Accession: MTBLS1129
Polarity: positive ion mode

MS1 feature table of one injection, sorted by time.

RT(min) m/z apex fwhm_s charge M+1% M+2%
5.05 272.257 9.7e3 3 1 17 -
5.05 254.246 6.3e3 2 1 19 -
5.05 256.954 4.3e3 234 - - -
5.05 245.914 2.8e3 5 - - -
5.05 272.936 9.8e3 5 - - -
5.07 90.527 4.9e3 3 - - -
5.08 249.918 2.8e3 69 - - -
5.09 231.907 6.6e3 20 - - -
5.09 260.925 3.7e3 8 - - -
5.09 274.968 2.8e3 2 - - -
5.10 443.233 8.1e3 3 - - -
5.11 491.228 1.5e4 3 1 24 51
5.11 537.204 8.9e3 3 1 22 11
5.11 535.205 8.3e3 3 - - -
5.11 244.261 4.5e3 3 1 20 -
5.11 318.107 7.1e3 3 - - -
5.11 320.104 3.5e3 3 - - -
5.14 272.933 1.0e4 8 - - -
5.15 257.975 4.9e3 3 - - -
5.15 176.972 3.3e3 134 - - -
5.15 168.024 3.3e3 188 - - -
5.16 254.249 1.2e4 3 1 19 -
5.16 282.907 4.4e3 3 - - -
5.17 348.215 4.5e3 3 - - -
5.17 350.988 4.4e3 4 - - -
5.17 348.989 4.4e3 4 - - -
5.17 327.008 2.9e3 4 - - -
5.17 214.252 1.2e4 3 1 17 -
5.17 274.185 3.2e3 2 - - -
5.18 329.003 2.7e3 5 - - -
5.18 443.233 1.3e4 3 1 32 -
5.18 603.532 3.0e3 15 - - -
5.19 82.014 4.4e3 221 - - -
5.19 419.238 3.5e3 3 - - -
5.19 229.139 3.0e3 16 - - -
5.20 272.936 9.6e3 2 - - -
5.20 256.299 6.9e3 3 1 17 -
5.20 126.989 4.8e3 197 - - -
5.22 462.340 6.8e3 3 1 26 -
5.23 228.270 5.2e3 3 - - -
5.24 218.151 4.5e3 77 - - -
5.24 344.279 5.2e3 3 1 22 -
5.27 238.216 5.0e3 3 - - -
5.27 247.891 2.6e3 17 - - -
5.28 272.936 9.8e3 3 - - -
5.28 231.910 6.2e3 4 - - -
5.29 219.899 4.2e3 6 - - -
5.29 847.050 4.2e3 3 - - -
5.29 462.341 3.0e3 3 - - -
5.30 839.458 6.3e3 3 - - -
5.30 839.863 4.1e3 3 - - -
5.30 846.844 2.9e3 3 1 38 -
5.30 839.660 6.3e3 3 - - -
5.30 839.266 6.1e3 2 - - -
5.30 847.249 3.3e3 3 - - -
5.30 847.449 2.9e3 4 - - -
5.31 839.465 6.8e3 3 - - -
5.31 217.104 2.8e3 8 - - -
5.32 282.903 4.7e3 8 - - -
5.32 260.925 3.3e3 21 - - -
5.33 174.127 1.6e4 3 1 13 -
5.33 137.987 2.7e3 141 - - -
5.33 209.191 4.7e3 5 - - -
5.34 298.273 8.2e3 3 1 22 -
5.34 320.256 2.8e3 3 - - -
5.35 257.975 4.6e3 3 - - -
5.35 168.027 3.6e3 4 - - -
5.36 324.236 1.1e4 3 1 21 -
5.36 219.896 4.0e3 2 - - -
5.36 242.282 2.8e3 6 - - -
5.36 225.911 3.7e3 69 - - -
5.37 282.907 4.5e3 3 - - -
5.38 272.936 9.4e3 3 - - -
5.39 147.035 2.6e3 26 - - -
5.40 257.979 4.6e3 9 - - -
5.41 453.169 6.7e3 6 1 22 10
5.41 514.313 3.8e3 3 1 36 -
5.42 437.193 1.9e4 4 1 22 4
5.42 415.210 6.1e3 4 1 31 -
5.42 464.359 3.9e3 3 - - -
5.42 219.896 3.9e3 8 - - -
5.44 147.037 2.6e3 7 - - -
5.45 362.172 4.8e3 3 - - -
5.45 443.269 3.0e3 4 1 32 -
5.45 538.207 3.0e3 4 - - -
5.45 325.138 1.4e4 3 1 17 -
5.45 159.076 1.1e4 3 - - -
5.45 307.127 1.1e4 3 1 18 -
5.45 482.323 8.0e3 3 1 28 -
5.45 521.216 7.6e3 2 1 31 -
5.45 459.631 5.6e3 2 - - -
5.45 230.122 4.5e3 3 2 38 -
5.46 279.092 8.1e3 30 - - -
5.47 289.202 4.3e3 3 - - -
5.47 272.933 9.0e3 3 - - -
5.47 168.027 3.6e3 4 - - -
5.48 301.133 2.9e3 2 - - -
5.49 337.234 4.1e3 5 - - -
5.49 293.209 8.1e3 6 1 16 -
5.50 395.325 5.5e3 3 - - -
